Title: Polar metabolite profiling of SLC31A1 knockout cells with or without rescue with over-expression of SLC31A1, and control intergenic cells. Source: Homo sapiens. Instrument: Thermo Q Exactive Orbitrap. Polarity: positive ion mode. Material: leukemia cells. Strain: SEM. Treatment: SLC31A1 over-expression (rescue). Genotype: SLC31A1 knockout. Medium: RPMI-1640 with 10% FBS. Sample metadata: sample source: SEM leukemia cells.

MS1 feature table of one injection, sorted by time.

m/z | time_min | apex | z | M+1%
135.101 | 2.13 | 7.5e5 | - | -
266.223 | 2.13 | 6.3e5 | - | -
326.157 | 2.13 | 6.2e5 | - | -
312.141 | 2.13 | 5.7e5 | - | -
168.138 | 2.13 | 5.6e5 | - | -
303.141 | 2.16 | 2.3e6 | - | -
256.175 | 2.16 | 2.3e6 | - | -
337.183 | 2.16 | 2.3e6 | - | -
335.167 | 2.16 | 2.0e6 | - | -
527.230 | 2.16 | 1.9e6 | - | -
441.196 | 2.16 | 1.9e6 | - | -
155.118 | 2.16 | 1.9e6 | - | -
245.222 | 2.16 | 1.4e6 | - | -
270.131 | 2.16 | 1.3e6 | - | -
455.197 | 2.16 | 1.2e6 | - | -
294.054 | 2.16 | 1.2e6 | - | -
156.138 | 2.16 | 1.2e6 | - | -
459.206 | 2.16 | 1.1e6 | - | -
144.077 | 2.16 | 1.0e6 | - | -
296.110 | 2.16 | 1.0e6 | - | -
409.169 | 2.16 | 1.0e6 | - | -
301.125 | 2.16 | 1.0e6 | - | -
282.131 | 2.16 | 9.0e5 | - | -
545.256 | 2.16 | 8.9e5 | - | -
631.289 | 2.16 | 8.8e5 | - | -
387.139 | 2.16 | 8.7e5 | - | -
242.088 | 2.16 | 8.3e5 | - | -
314.157 | 2.16 | 8.1e5 | - | -
161.092 | 2.16 | 7.9e5 | - | -
229.093 | 2.16 | 7.9e5 | - | -
179.128 | 2.16 | 7.6e5 | - | -
228.109 | 2.16 | 7.4e5 | - | -
128.082 | 2.16 | 7.3e5 | - | -
577.280 | 2.16 | 6.9e5 | - | -
217.093 | 2.16 | 6.6e5 | - | -
183.113 | 2.16 | 6.2e5 | - | -
216.159 | 2.16 | 5.8e5 | - | -
326.121 | 2.16 | 5.0e5 | - | -
156.102 | 2.16 | 4.7e5 | - | -
239.139 | 2.19 | 2.5e6 | - | -
429.195 | 2.19 | 2.0e6 | - | -
461.222 | 2.19 | 1.6e6 | - | -
212.100 | 2.19 | 1.5e6 | - | -
599.262 | 2.19 | 1.4e6 | - | -
427.179 | 2.19 | 1.4e6 | - | -
397.169 | 2.19 | 1.2e6 | - | -
224.028 | 2.19 | 1.2e6 | - | -
343.147 | 2.19 | 1.1e6 | - | -
466.273 | 2.19 | 9.3e5 | - | -
513.212 | 2.19 | 8.7e5 | - | -
587.263 | 2.19 | 8.5e5 | - | -
261.119 | 2.19 | 8.5e5 | - | -
123.066 | 2.19 | 8.4e5 | - | -
187.144 | 2.19 | 7.9e5 | - | -
179.092 | 2.19 | 7.3e5 | - | -
375.173 | 2.19 | 7.2e5 | - | -
493.248 | 2.19 | 6.3e5 | - | -
142.123 | 2.19 | 5.5e5 | - | -
367.006 | 2.19 | 5.5e5 | - | -
313.967 | 2.19 | 4.8e5 | - | -
357.149 | 2.21 | 2.4e6 | - | -
312.010 | 2.21 | 9.2e5 | - | -
377.189 | 2.21 | 8.4e5 | - | -
284.133 | 2.21 | 8.3e5 | - | -
290.196 | 2.21 | 6.7e5 | - | -
429.182 | 2.21 | 6.0e5 | - | -
154.122 | 2.21 | 5.5e5 | - | -
380.225 | 2.21 | 5.1e5 | - | -
202.216 | 2.21 | 5.0e5 | - | -
169.133 | 2.21 | 4.4e5 | - | -
139.123 | 2.24 | 8.9e5 | - | -
200.201 | 2.24 | 7.5e5 | - | -
174.112 | 2.24 | 4.2e5 | - | -
567.236 | 2.24 | 3.2e5 | - | -
369.351 | 2.27 | 8.8e5 | - | -
217.104 | 2.27 | 5.8e5 | - | -
214.091 | 2.27 | 4.1e5 | - | -
186.112 | 2.27 | 3.4e5 | - | -
717.591 | 2.27 | 3.2e5 | - | -
117.102 | 2.27 | 2.8e5 | - | -
240.180 | 2.29 | 6.8e5 | - | -
153.102 | 2.29 | 5.1e5 | - | -
144.138 | 2.29 | 3.2e5 | - | -
841.651 | 2.29 | 2.9e5 | - | -
184.060 | 2.32 | 1.6e6 | - | -
137.071 | 2.32 | 1.6e6 | - | -
212.149 | 2.32 | 1.2e6 | - | -
133.086 | 2.32 | 6.5e5 | - | -
177.112 | 2.32 | 6.3e5 | - | -
648.629 | 2.32 | 3.5e5 | - | -
748.525 | 2.32 | 3.0e5 | - | -
233.915 | 2.32 | 2.5e5 | - | -
690.542 | 2.35 | 2.9e5 | - | -
173.128 | 2.38 | 6.0e5 | - | -
278.182 | 2.38 | 4.6e5 | - | -
125.107 | 2.38 | 4.2e5 | - | -
732.584 | 2.38 | 2.9e5 | - | -
717.561 | 2.38 | 2.6e5 | - | -
280.038 | 2.43 | 1.4e6 | - | -
117.066 | 2.43 | 1.2e6 | - | -
